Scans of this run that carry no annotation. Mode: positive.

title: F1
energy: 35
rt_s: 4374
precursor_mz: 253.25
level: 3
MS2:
225.2944/100

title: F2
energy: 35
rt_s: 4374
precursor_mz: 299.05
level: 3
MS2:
125.0673/39
184.9869/30
209.2113/82
225.1700/50
227.2343/25
262.9042/86
269.9641/39
271.5399/85
281.3133/100

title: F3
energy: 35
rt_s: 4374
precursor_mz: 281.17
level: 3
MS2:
125.0828/10
136.9817/7
185.0805/17
211.2192/22
225.2737/27
245.4099/21
263.3784/100

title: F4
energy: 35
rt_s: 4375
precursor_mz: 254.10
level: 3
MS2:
121.1223/20
129.8940/28
132.2074/27
150.8962/100
151.7589/89
153.1048/42
154.8958/7
166.9393/28
168.0195/14
170.3851/12
180.1736/33
185.7717/14
212.2364/42
239.0168/26

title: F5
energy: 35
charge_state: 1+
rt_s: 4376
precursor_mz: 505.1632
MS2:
214.2407/2
253.1336/100
254.2067/85
337.1714/1
355.1741/6
398.7148/6

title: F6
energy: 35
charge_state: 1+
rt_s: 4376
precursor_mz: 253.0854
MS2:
128.9966/2
130.0068/10
150.9552/100
152.0674/81
153.0701/19
167.1908/4
167.9667/4
170.1387/4
180.1459/4
183.2238/4
198.0835/10
208.2227/3
211.0508/5
226.1079/13
226.9074/4
236.9579/3
238.9325/51
240.2495/14

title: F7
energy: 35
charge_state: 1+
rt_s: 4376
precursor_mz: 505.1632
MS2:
219.0667/17
253.2559/46
254.0753/99
255.0363/56
278.9265/18
307.3105/21
337.8777/16
341.4155/30
357.1112/14
372.3610/14
375.2353/11
376.1623/12
389.3243/19
407.3997/12
410.1501/30
449.5149/14
488.4316/44
489.4207/100

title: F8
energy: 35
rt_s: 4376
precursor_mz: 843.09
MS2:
482.8690/16
562.5284/10
590.2915/23
604.4814/38
621.6446/27
749.2430/10
749.9713/14
778.6566/15
797.7919/100
801.5422/60
804.0602/26
806.3029/40
812.2650/47
822.5881/29
823.6961/48
829.1948/19
830.1538/19
834.0894/59

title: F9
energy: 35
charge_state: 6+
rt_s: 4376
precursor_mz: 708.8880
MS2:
692.1547/21
781.6251/26
795.6699/22
798.4759/26
802.2657/15
952.1631/19
976.5333/33
1927.9188/54
1930.6595/25
1950.8192/35
1955.5055/100
1968.0834/78
1976.5348/37
1980.5575/19
1984.0145/17
1986.2997/14
1991.2338/25
1994.9420/70

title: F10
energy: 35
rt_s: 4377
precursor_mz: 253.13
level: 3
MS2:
151.0652/100

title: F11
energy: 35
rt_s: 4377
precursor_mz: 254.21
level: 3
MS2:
129.8254/100
151.0603/42

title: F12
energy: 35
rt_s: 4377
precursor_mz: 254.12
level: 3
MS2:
129.9974/22
151.0137/100
152.0113/81
226.3069/25
239.3973/85

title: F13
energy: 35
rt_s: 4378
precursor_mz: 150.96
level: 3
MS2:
106.9480/100
133.8834/75

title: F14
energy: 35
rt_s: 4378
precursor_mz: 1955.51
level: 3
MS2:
1801.9954/55
1826.4983/18
1830.0044/58
1889.5681/63
1890.6741/100
1891.4863/18
1893.0007/26
1904.2180/22
1911.7920/22
1913.7859/23
1916.1797/92
1917.7751/19
1940.7766/40
1944.9248/32
1946.9583/27
1949.7566/52
1951.7102/55
1952.7502/23

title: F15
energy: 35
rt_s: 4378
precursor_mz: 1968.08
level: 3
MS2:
1879.0437/23
1896.1277/14
1909.2156/7
1910.4846/8
1916.3357/6
1918.6948/6
1925.7947/6
1932.2166/52
1940.1118/17
1945.9871/100
1949.7217/53
1952.2512/7
1956.6599/56
1958.6106/12
1960.4011/8
1961.4636/41
1962.1843/13
1965.1704/8

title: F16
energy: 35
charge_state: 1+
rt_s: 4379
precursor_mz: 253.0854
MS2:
128.8341/5
129.9994/10
150.9991/100
152.0271/100
152.9938/19
158.0514/3
166.9322/3
179.9943/10
185.1095/5
186.1117/7
192.2149/4
198.1792/14
199.1873/3
226.1492/24
226.9227/5
237.2595/9
239.0506/32
240.1160/8

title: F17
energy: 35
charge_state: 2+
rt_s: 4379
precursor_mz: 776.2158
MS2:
390.4154/65
462.1472/36
478.4468/42
481.3746/50
524.1512/45
588.2108/38
633.4354/46
643.0991/100
666.5717/32
680.2131/90
714.3878/75
716.9297/43
754.3152/45
757.5542/73
904.5640/60
1008.4666/60
1028.2240/51
1070.4951/85

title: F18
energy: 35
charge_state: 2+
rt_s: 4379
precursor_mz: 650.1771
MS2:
398.2018/5
524.1629/100

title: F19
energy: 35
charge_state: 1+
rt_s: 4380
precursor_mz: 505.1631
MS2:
235.1551/12
253.0911/20
254.0463/100
255.1922/92
279.1620/31
314.3400/24
371.3192/14
375.3992/35
436.2741/12
447.3284/37
451.0783/12
457.3382/17
461.1892/31
463.0654/22
470.2653/20
475.0510/25
488.3967/22
489.4576/33

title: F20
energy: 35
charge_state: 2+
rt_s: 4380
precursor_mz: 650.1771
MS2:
398.1489/2
524.2115/100

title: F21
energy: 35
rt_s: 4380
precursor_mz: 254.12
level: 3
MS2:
106.2143/5
107.1196/9
130.1299/7
150.9445/80
151.9888/100
167.9632/25
183.0860/7
186.3274/12
191.0190/13
196.9206/12
198.1578/6
225.5195/29
226.1917/29
239.0581/38

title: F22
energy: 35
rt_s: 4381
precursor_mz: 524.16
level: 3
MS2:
398.2964/100
406.7875/2
407.7681/1
410.6817/4
418.2545/3

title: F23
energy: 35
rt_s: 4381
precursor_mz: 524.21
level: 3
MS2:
398.1805/100
398.8135/22
407.5481/1
408.9056/3
411.3438/1
412.1641/2
418.2095/2

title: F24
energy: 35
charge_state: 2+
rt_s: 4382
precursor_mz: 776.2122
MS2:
459.0594/11
506.9860/26
644.6349/19
650.4025/15
672.2106/14
700.8367/50
730.3528/11
738.6005/16
740.7502/42
741.4905/25
753.3449/12
758.5916/100
827.4369/20
842.8871/32
844.5447/40
903.9986/36
926.7556/12
940.6558/11

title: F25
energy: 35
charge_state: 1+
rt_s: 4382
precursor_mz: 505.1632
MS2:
192.9612/4
253.0910/21
254.0273/100
255.1923/22
263.2811/12
293.2549/7
323.3376/4
348.0168/4
362.7171/14
376.1176/11
419.5094/6
445.3234/2
455.9361/4
488.1305/11
489.4616/5

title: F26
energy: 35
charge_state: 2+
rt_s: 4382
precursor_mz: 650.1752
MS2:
398.0417/3
524.1407/100
524.7864/22

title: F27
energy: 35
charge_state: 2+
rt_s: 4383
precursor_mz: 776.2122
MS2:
296.0335/19
480.8655/33
509.9324/20
524.2255/26
567.2645/17
582.1794/43
631.5425/26
643.4709/19
649.1772/15
659.3094/53
736.1486/50
743.6588/28
757.7091/100
758.5189/21
796.5886/27
830.3995/18
921.1037/23
1011.5872/24

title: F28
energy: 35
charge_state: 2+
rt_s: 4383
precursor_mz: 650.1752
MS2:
398.1535/4
524.1927/100
633.3538/1

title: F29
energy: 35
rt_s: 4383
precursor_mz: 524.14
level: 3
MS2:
398.2234/100
398.8683/13
406.9690/2
411.3858/2
412.2132/1
418.3052/1

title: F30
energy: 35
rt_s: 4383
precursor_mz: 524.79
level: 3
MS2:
398.2100/100
398.8253/26
407.3685/6
408.3507/1
412.4236/5
418.2469/4

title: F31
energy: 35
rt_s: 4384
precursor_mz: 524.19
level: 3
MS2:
398.1729/100
406.8194/2
410.0010/1
418.2789/2

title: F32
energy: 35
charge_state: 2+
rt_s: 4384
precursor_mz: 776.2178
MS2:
275.5258/13
300.3295/26
406.4977/15
503.7050/21
506.7075/34
525.0199/50
600.6526/46
650.4582/100
691.6546/32
702.4938/14
715.3846/19
731.7189/15
746.7384/21
753.2979/73
853.7162/33
868.0418/31
1219.9716/19
1271.8629/18

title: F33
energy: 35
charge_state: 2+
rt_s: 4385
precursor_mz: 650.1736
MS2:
398.0402/2
524.3113/100

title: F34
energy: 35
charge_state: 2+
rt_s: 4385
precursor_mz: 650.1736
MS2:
398.1360/4
524.0975/100

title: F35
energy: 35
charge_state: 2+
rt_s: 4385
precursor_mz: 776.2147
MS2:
237.1493/29
252.8129/19
480.3845/28
508.3917/18
524.2098/43
616.8217/20
626.6423/34
635.8478/14
686.4213/31
715.2446/21
718.3960/21
757.6874/35
758.9427/31
841.8270/20
877.7621/100
879.0064/21
1278.6311/18
1330.7875/22

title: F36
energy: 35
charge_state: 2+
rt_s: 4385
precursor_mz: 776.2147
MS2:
463.4077/12
478.8653/11
524.5537/17
533.5515/19
592.5784/17
712.6915/13
717.6131/10
718.7458/13
730.9446/13
740.3040/42
758.3864/100
758.9916/61
759.6245/10
863.6175/52
931.3697/10
933.0981/27
981.3766/14
985.9882/19

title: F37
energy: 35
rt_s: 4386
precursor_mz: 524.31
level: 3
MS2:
398.2305/100
398.8443/14
412.5148/2
418.2832/2

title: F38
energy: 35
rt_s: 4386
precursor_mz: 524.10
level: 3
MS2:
398.2592/100
418.4551/1

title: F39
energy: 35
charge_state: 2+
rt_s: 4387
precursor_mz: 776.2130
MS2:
325.1512/30
478.0903/28
577.4016/48
584.2011/22
584.8082/62
617.6175/37
648.3813/62
671.1381/27
729.1986/12
747.6387/18
749.8198/92
755.8526/63
758.4748/100
816.7036/34
900.4007/69
944.7568/86
1073.0132/61
1164.1802/27

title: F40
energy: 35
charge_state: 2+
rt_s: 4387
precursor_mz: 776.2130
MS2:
263.8576/18
305.0461/20
417.2602/9
422.2764/10
433.4955/12
525.0535/54
560.3037/16
651.3986/24
668.9481/13
718.4911/43
731.3640/11
732.7401/8
747.4456/68
758.7827/34
764.8090/9
874.4001/22
944.4022/100
1002.8162/16

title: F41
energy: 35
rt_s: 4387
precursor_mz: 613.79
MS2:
250.9589/11
295.7253/7
334.0388/13
339.1459/27
344.0399/19
361.2838/85
362.0934/25
378.7424/17
479.4600/12
481.7019/49
487.2769/7
541.3917/7
544.2283/13
569.5937/9
581.2084/7
591.5851/43
595.2385/100
596.3039/52

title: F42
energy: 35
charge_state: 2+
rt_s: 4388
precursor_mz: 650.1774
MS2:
398.8698/2
524.0988/19
524.7946/100

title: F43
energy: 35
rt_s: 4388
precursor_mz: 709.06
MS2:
575.3631/11
581.6695/13
642.2489/35
646.7800/33
652.5801/18
653.9705/15
661.0964/13
665.3333/40
666.9828/39
671.9890/22
682.4670/61
686.7711/60
690.1741/100
690.8134/18
692.2886/54
694.7557/29
699.7121/16
700.9595/15

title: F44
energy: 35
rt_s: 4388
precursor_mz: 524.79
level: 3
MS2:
398.5044/100
399.3500/7
408.0332/1
411.8095/2
418.1265/1
418.8409/1

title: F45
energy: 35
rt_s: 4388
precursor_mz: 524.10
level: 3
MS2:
398.5273/100
406.7521/4
408.0790/2
410.9193/1
413.2009/1
418.2773/1
419.1995/2

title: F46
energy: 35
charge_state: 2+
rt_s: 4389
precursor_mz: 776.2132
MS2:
506.8862/88
524.9084/27
542.5803/29
700.1992/100
705.5486/27
707.5084/24
708.1100/32
740.5530/26
741.5813/29
742.4440/90
754.8177/27
758.3362/46
759.2122/84
767.5179/22
945.0181/32
971.6794/95
1007.9348/23
1193.9902/26

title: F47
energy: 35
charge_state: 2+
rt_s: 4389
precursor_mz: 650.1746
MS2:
398.0366/1
398.9886/2
524.5359/100
525.2644/9
633.7443/1

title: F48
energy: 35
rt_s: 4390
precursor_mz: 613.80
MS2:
253.1609/20
283.2507/32
341.7892/19
361.0906/100
365.3705/12
379.9863/25
406.3498/10
408.2614/10
413.1699/12
487.9313/12
493.1429/19
531.0430/18
555.2265/15
567.2864/20
568.3137/15
585.2240/10
595.3877/100
596.2036/80

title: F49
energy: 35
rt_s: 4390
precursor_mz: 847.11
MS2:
344.1338/3
375.1661/1
450.3083/4
550.0432/2
551.4771/3
560.3735/5
576.6969/8
594.2548/35
595.1322/100
596.1093/35
655.6547/5
720.8652/5
730.7328/2
749.4782/6
750.8334/5
785.2004/7
827.2831/21
829.4298/6

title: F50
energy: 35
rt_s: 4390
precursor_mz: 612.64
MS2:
253.1396/28
314.9430/4
343.2447/20
360.0565/28
361.1072/13
378.7546/22
389.0538/18
453.9744/20
474.3014/4
476.8464/21
486.2228/65
528.0692/7
551.0622/6
566.1982/9
566.9997/8
580.7413/9
594.1324/100
595.0626/31

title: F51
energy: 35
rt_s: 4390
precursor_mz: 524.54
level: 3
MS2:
398.5065/100
399.2869/5
407.3925/1
409.0304/1
410.4883/1

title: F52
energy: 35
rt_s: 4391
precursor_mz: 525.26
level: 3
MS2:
398.6168/100
407.0379/1
408.0446/1
412.0480/1
418.6826/2

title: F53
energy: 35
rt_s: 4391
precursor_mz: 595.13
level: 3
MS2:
253.2813/4
343.0826/100
360.8651/8
367.9551/2
386.3543/2
450.1785/14
450.8104/2

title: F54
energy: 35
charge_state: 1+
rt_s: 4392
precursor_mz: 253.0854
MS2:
128.9961/5
140.9990/2
151.0076/100
152.0224/11
170.0119/10
179.1516/9
185.2305/6
185.9692/5
191.9667/4
225.2016/14
238.0336/23
239.0166/10

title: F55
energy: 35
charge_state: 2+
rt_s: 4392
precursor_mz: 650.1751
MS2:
524.6783/100

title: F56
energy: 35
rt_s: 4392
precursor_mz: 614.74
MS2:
316.9535/69
363.0898/29
367.2896/38
369.2101/11
410.2697/23
437.3359/21
491.4354/14
499.1070/46
509.6934/12
512.2673/15
527.5444/12
549.8792/14
554.3021/18
568.7817/28
573.6746/11
580.3676/29
596.2723/100
601.0859/49

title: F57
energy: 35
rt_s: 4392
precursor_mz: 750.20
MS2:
373.3796/14
497.2386/29
498.2104/9
520.3333/22
581.5178/12
634.5510/11
691.9222/11
700.6313/21
704.1539/13
707.5756/10
716.0287/9
720.6750/43
721.7142/45
723.8682/56
731.1450/15
731.9604/100
741.0474/7
741.6946/32

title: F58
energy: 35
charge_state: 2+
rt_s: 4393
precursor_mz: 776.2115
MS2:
293.1344/17
433.3948/6
453.1895/14
507.1091/67
524.6955/49
526.1935/16
542.7709/59
596.8130/17
621.9212/26
682.3753/36
708.8837/99
733.6807/33
740.1373/42
758.5640/10
759.9625/100
768.0767/57
870.5774/59
909.1059/92

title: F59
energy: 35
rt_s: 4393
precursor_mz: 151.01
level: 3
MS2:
83.2384/100

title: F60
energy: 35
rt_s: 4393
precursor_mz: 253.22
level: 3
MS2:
151.1537/100

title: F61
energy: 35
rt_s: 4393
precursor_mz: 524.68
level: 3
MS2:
398.5062/100
399.3308/10
407.0552/2
408.0280/3
408.8903/2

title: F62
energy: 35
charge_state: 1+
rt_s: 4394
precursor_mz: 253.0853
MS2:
129.0217/6
130.0229/5
144.9765/1
147.0367/2
151.0293/100
152.0315/2
154.9792/5
179.1351/7
182.1639/3
183.1306/1
189.9406/1
211.0812/2
224.9944/9
226.0322/2
237.9915/18
239.0869/6
251.2575/6

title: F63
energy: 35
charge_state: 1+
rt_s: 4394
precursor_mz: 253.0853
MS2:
128.9937/9
151.0343/100
151.8849/24
165.0832/4
166.9670/5
181.0328/3
197.0166/7
198.2328/4
225.1500/9
226.2548/6
238.1596/26
239.0756/9

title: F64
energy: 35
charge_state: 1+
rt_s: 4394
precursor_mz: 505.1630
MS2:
253.0972/100
398.8002/2
486.5596/1

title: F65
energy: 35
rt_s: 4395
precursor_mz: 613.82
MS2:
193.2449/15
361.0967/100
362.0276/22
367.3756/31
480.5247/15
483.4188/18
487.3974/34
545.5151/28
552.3035/16
553.6132/15
567.3467/16
572.5997/18
577.0815/17
578.1089/37
579.0762/28
595.3008/11
596.2545/45
599.1024/11

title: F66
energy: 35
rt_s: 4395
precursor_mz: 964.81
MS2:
413.3515/13
518.7424/47
644.9156/17
782.5682/14
787.8644/13
865.0844/96
875.6497/16
884.4650/42
894.2735/100
918.2009/40
919.3220/38
946.3950/19

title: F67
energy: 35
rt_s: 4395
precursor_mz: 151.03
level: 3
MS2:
123.0554/100

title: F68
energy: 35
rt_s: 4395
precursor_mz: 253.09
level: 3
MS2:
84.1633/100

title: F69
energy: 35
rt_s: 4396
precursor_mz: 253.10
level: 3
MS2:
99.6032/3
115.1074/5
128.9626/2
140.9442/6
150.9771/100
167.0954/8
197.1066/9
225.1434/64
238.2000/27

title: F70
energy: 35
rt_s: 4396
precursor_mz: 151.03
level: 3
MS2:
107.0539/77
122.9775/100
132.8444/14

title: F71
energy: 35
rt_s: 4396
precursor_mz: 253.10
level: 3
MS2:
128.9559/27
151.0002/100
170.2696/8
179.2524/5
191.6391/8
238.2251/7

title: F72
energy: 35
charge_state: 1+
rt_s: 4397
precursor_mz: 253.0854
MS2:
103.1421/2
128.9785/7
129.9910/3
150.9247/100
152.0138/8
168.0510/2
181.9184/5
184.8692/2
197.2288/5
198.2179/5
210.1209/2
225.1728/5
238.1196/18
238.9380/1

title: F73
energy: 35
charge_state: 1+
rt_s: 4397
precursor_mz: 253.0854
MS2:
129.0621/7
129.8304/5
151.0532/100
151.9801/24
153.0260/4
167.0608/4
185.2027/3
198.0835/3
225.1451/7
226.2406/5
238.1398/18
239.2203/14
251.0953/4

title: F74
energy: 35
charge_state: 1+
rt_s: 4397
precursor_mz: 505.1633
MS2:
253.2112/100
355.2325/1
389.1595/1
486.1523/2
487.4610/1

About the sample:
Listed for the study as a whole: food metagenome, blank sample
Acquired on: LTQ-FT (Thermo Fisher Scientific)
Run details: organism: food metagenome; food: Cheese (Parmesan)
Title: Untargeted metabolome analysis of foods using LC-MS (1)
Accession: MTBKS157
